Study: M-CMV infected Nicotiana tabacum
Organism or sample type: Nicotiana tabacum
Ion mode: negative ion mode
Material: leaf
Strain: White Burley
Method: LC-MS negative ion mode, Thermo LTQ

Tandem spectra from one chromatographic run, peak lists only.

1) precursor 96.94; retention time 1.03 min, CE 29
52.68 25
96.65 999

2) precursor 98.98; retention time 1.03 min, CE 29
54.72 42
98.64 999

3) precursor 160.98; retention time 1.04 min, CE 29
72.84 14
88.76 13
96.90 14
100.84 48
112.87 15
116.87 999
130.86 52
132.91 33
142.87 22
160.98 15

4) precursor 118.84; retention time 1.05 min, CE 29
58.80 61
73.74 170
74.72 257
81.97 16
88.72 26
89.87 45
90.82 70
100.11 13
100.89 129
118.77 999

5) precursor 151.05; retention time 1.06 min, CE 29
99.93 34
150.94 999

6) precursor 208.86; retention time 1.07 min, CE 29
190.88 999
208.90 855

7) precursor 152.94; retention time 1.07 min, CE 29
50.74 208
51.78 388
99.91 67
100.80 104
107.78 11
108.73 27
132.83 21
133.76 13
134.91 11
152.77 999

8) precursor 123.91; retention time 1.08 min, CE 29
61.69 999
79.56 827
91.82 12
103.70 22
104.80 40
123.87 130

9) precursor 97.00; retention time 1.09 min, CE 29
52.70 24
96.77 999

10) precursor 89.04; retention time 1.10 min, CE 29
87.83 159
88.83 999

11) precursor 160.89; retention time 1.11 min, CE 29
72.84 17
88.67 24
98.82 21
100.73 49
112.92 30
116.87 999
130.85 60
132.93 59
142.66 19
160.90 24

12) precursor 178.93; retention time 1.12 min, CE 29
86.76 22
88.82 88
112.85 25
118.85 96
130.90 56
134.75 999
142.95 138
148.85 30
158.91 20
160.90 299
